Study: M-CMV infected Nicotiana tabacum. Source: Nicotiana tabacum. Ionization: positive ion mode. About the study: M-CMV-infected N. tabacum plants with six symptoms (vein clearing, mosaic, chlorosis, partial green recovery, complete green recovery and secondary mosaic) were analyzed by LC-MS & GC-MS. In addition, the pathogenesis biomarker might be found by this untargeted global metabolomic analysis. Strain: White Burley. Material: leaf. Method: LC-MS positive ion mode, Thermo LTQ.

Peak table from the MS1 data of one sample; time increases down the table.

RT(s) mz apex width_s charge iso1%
358 704.9 2.1e4 5 - -
358 381.6 1.7e4 2 - -
358 805.1 1.5e4 3 - -
358 374.2 1.5e4 4 - -
358 923.9 1.5e4 2 - -
358 284.5 6.8e4 2 - -
358 682.8 4.6e4 4 1 62
358 961.8 3.9e4 3 1 66
358 879.7 3.5e4 3 - -
358 782.6 3.3e4 6 - -
358 369.3 3.1e4 2 - -
358 784.7 2.4e4 4 - -
358 869.8 2.0e4 8 - -
358 306.4 1.6e4 3 - -
358 824.8 1.5e4 3 - -
359 813.7 2.1e4 5 1 56
359 922.8 1.4e4 3 - -
359 855.8 3.0e4 3 1 35
359 957.6 1.8e4 4 - -
360 613.7 5.9e4 3 1 47
360 800.8 5.1e4 5 - -
360 407.6 3.3e4 3 1 18
360 803.1 1.7e4 7 - -
360 413.5 8.0e4 2 1 26
360 865.4 6.2e4 4 1 54
360 783.6 3.0e4 2 - -
360 775.4 2.0e4 1 - -
360 310.4 1.6e4 5 - -
361 774.7 2.5e4 6 - -
361 371.3 2.2e4 3 1 39
361 776.5 1.8e4 3 - -
361 610.4 8.0e4 6 - -
361 864.8 2.4e4 5 - -
362 95.4 5.3e4 7 - -
362 972.0 1.9e4 7 1 92
362 721.7 1.8e4 5 - -
362 733.3 1.8e4 1 - -
362 734.9 1.8e4 4 - -
362 359.3 6.8e4 3 1 35
362 658.4 5.0e4 2 1 42
362 705.9 3.4e4 6 - -
362 179.5 2.2e4 5 - -
362 933.8 2.2e4 27 - -
362 974.6 1.8e4 4 - -
362 443.6 1.7e4 2 - -
362 943.3 1.7e4 2 - -
362 832.9 1.5e4 4 - -
363 987.7 1.4e4 4 - -
363 929.9 1.4e4 11 - -
364 893.7 2.2e4 5 - -
364 197.1 1.7e4 5 - -
364 216.3 1.6e4 17 - -
364 850.7 5.9e4 9 1 65
364 907.8 5.0e4 5 1 72
364 295.8 2.9e4 5 - -
364 911.8 2.1e4 7 - -
364 217.0 2.0e4 3 - -
364 206.1 1.9e4 5 - -
364 969.9 1.8e4 3 - -
364 859.7 1.7e4 18 - -
364 900.7 1.7e4 5 - -
364 836.8 1.6e4 4 - -
364 879.1 2.1e4 6 - -
364 638.6 1.7e4 6 - -
364 834.5 1.7e4 7 - -
365 849.9 4.8e4 2 - -
365 902.8 3.4e4 6 - -
365 200.1 2.9e4 12 - -
365 462.3 2.1e4 3 - -
365 105.0 2.0e4 6 - -
365 767.1 1.5e4 6 - -
365 792.9 1.5e4 2 - -
365 768.5 1.4e4 5 - -
365 536.2 1.4e4 20 - -
365 903.0 4.2e4 5 - -
365 909.6 4.1e4 6 - -
365 192.9 2.4e4 9 - -
366 907.1 5.0e4 9 - -
366 854.0 3.6e4 4 - -
366 690.4 1.4e4 14 - -
366 829.5 2.3e4 3 - -
366 696.1 2.0e4 3 - -
366 433.5 1.7e4 3 - -
366 824.6 1.5e4 10 - -
367 827.9 7.8e4 3 - -
367 557.1 3.7e4 2 - -
367 440.2 2.7e4 4 - -
367 485.3 2.2e4 2 - -
367 717.2 2.0e4 2 1 39
367 688.6 1.8e4 4 - -
367 825.4 6.7e4 3 - -
367 454.1 4.0e4 3 1 27
367 689.5 4.0e4 4 - -
367 407.8 3.1e4 3 - -
367 695.3 2.8e4 4 1 42
367 716.3 2.5e4 2 - -
367 510.8 1.7e4 4 - -
367 495.4 1.7e4 4 - -
367 883.5 1.4e4 1 - -
368 426.3 2.6e4 3 - -
368 713.8 2.0e4 3 - -
368 907.4 6.4e4 12 - -
368 694.7 2.2e4 2 - -
368 984.2 1.5e4 10 - -
369 910.1 3.1e4 2 - -
369 853.5 2.3e4 5 - -
369 224.1 2.1e4 9 - -
369 793.6 1.5e4 10 - -
369 943.8 3.4e4 5 1 82
369 968.9 2.4e4 4 - -
369 589.7 2.1e4 2 - -
369 878.6 1.7e4 3 - -
369 900.6 1.6e4 3 - -
370 615.7 6.6e4 5 1 48
370 702.5 6.0e4 10 - -
370 849.7 4.2e4 9 - -
370 987.9 3.7e4 3 1 38
370 705.9 3.4e4 2 - -
370 980.1 3.4e4 8 1 95
370 854.4 2.9e4 6 - -
370 295.8 2.7e4 4 - -
370 983.2 2.6e4 5 - -
370 962.5 1.7e4 6 1 78
370 894.3 1.6e4 4 - -
370 607.8 2.0e4 4 - -
370 791.7 1.7e4 16 - -
371 909.6 3.8e4 4 - -
371 890.6 1.6e4 8 - -
371 684.4 1.6e4 4 1 53
371 918.1 1.4e4 3 - -
371 967.9 3.3e4 5 - -
371 862.7 2.5e4 11 - -
371 836.7 1.6e4 6 - -
372 982.2 3.2e4 6 - -
372 898.7 1.9e4 7 - -
372 807.9 1.9e4 6 - -
372 593.4 1.8e4 5 - -
372 797.7 1.5e4 9 - -
372 904.1 8.0e4 18 - -
372 850.7 5.6e4 10 - -
372 634.5 5.1e4 5 1 60
372 887.8 4.8e4 10 - -
372 877.8 3.4e4 12 - -
372 852.7 2.8e4 11 - -
372 301.3 2.7e4 8 - -
372 899.8 1.9e4 10 1 77
372 822.0 1.8e4 5 - -
372 870.9 1.7e4 2 - -
372 925.6 1.5e4 11 - -
372 790.4 1.5e4 12 - -
373 798.6 2.7e4 5 - -
373 874.8 2.3e4 10 - -
373 822.8 2.0e4 10 1 66
373 803.3 1.7e4 3 - -
373 765.4 1.5e4 7 - -
373 803.9 1.5e4 5 - -
373 594.2 4.0e4 3 1 37
373 917.6 1.9e4 3 1 89
373 864.8 1.9e4 7 - -
373 196.0 1.8e4 10 - -
373 931.8 7.8e4 3 1 55
373 848.7 5.3e4 11 - -
373 926.4 3.5e4 2 1 80
373 806.8 3.3e4 7 - -
373 910.7 2.9e4 8 - -
373 409.2 1.8e4 2 - -
373 846.7 1.7e4 10 1 81
373 844.6 1.4e4 9 - -
374 902.8 4.4e4 11 - -
374 856.1 1.9e4 7 - -
374 860.9 1.8e4 9 - -
374 628.6 1.5e4 5 - -
374 884.5 1.4e4 6 - -
374 903.8 7.3e4 6 - -
374 747.8 3.7e4 3 1 45
374 876.7 3.5e4 9 - -
374 799.7 2.7e4 6 - -
374 192.1 1.7e4 11 - -
374 889.7 1.6e4 14 - -
375 805.8 5.2e4 6 - -
375 742.4 5.1e4 3 1 53
375 853.9 3.8e4 3 - -
375 703.6 2.2e4 9 1 38
375 894.7 1.6e4 5 - -
375 851.8 3.3e4 11 - -
375 192.8 2.1e4 6 - -
375 764.4 1.6e4 4 - -
375 640.5 1.4e4 8 - -
376 885.1 3.5e4 8 - -
376 928.6 1.6e4 6 - -
376 917.7 1.4e4 4 - -
376 773.8 7.4e4 4 1 58
376 638.5 3.4e4 4 1 61
376 642.3 3.2e4 5 1 54
376 888.7 3.1e4 17 - -
376 636.5 3.0e4 7 - -
376 878.7 2.3e4 7 - -
376 863.6 1.9e4 2 - -
376 937.8 1.7e4 5 1 78
376 782.7 1.7e4 4 1 62
376 883.3 1.6e4 6 - -
376 919.8 1.5e4 11 - -
376 627.7 1.4e4 5 - -
377 780.7 3.6e4 3 1 52
377 908.6 3.4e4 3 - -
377 141.1 2.6e4 5 - -
377 931.4 2.2e4 5 - -
377 642.6 1.9e4 3 - -
377 828.4 1.6e4 9 - -
377 969.9 1.5e4 5 1 77
377 780.2 1.5e4 7 - -
377 766.2 3.2e4 4 - -
377 879.3 2.9e4 4 - -
377 698.5 2.8e4 2 - -
377 863.0 2.5e4 6 - -
377 637.6 2.3e4 4 - -
378 767.7 6.5e4 5 - -
378 905.2 4.4e4 4 - -
378 901.9 3.2e4 16 - -
378 155.1 2.7e4 12 - -
378 206.1 1.9e4 36 - -
378 930.8 1.4e4 7 - -
378 907.1 4.5e4 4 - -
378 854.1 4.3e4 4 1 45
378 94.1 2.0e4 2 - -
378 599.2 1.7e4 2 - -
379 905.9 4.2e4 2 - -
379 601.3 1.5e4 3 1 43
379 207.1 1.7e4 20 - -
379 303.4 2.9e4 6 - -
379 98.9 2.3e4 25 - -
379 288.1 1.5e4 17 - -
380 200.9 4.9e4 19 - -
381 296.9 1.4e4 10 - -
382 205.1 7.0e4 20 - -
382 204.1 5.0e4 19 - -
382 165.0 3.9e4 32 - -
382 295.0 3.8e4 8 - -
382 305.1 2.3e4 30 - -
382 286.3 2.0e4 9 - -
382 80.2 1.9e4 12 - -
383 220.0 1.5e4 15 - -
384 287.0 3.5e4 22 - -
384 295.9 3.3e4 16 - -
384 212.1 1.8e4 28 - -
384 232.0 1.7e4 11 - -
385 203.1 3.2e4 27 - -
385 303.4 1.9e4 4 - -
386 105.8 8.2e4 20 - -
386 194.0 3.5e4 26 - -
386 217.1 2.4e4 39 - -
386 233.2 1.8e4 9 - -
387 202.0 3.1e4 27 - -
387 200.0 3.0e4 28 - -
387 236.0 1.8e4 27 - -
387 188.0 2.4e4 25 - -
387 186.1 6.1e4 23 - -
388 212.9 2.9e4 7 - -
388 92.0 2.6e4 43 - -
388 162.1 2.5e4 17 - -
388 108.0 1.9e4 41 - -
394 179.1 1.6e4 36 - -
394 324.2 1.5e4 11 - -
397 115.2 3.8e4 15 - -
397 82.9 3.4e4 26 - -
397 211.0 1.7e4 27 - -
398 246.0 1.7e4 9 - -
398 209.2 2.0e4 30 - -
400 209.9 5.7e4 26 - -
400 160.1 2.1e4 25 - -
401 162.1 2.2e4 23 - -
402 295.0 2.1e4 8 - -
408 134.1 4.0e4 14 - -
408 95.9 4.1e4 3 - -
410 105.0 3.1e4 16 - -
411 120.2 3.5e4 13 - -
431 162.1 1.4e4 7 - -
436 295.2 1.7e4 9 - -
443 295.3 1.7e4 5 - -
444 162.1 1.6e4 13 - -
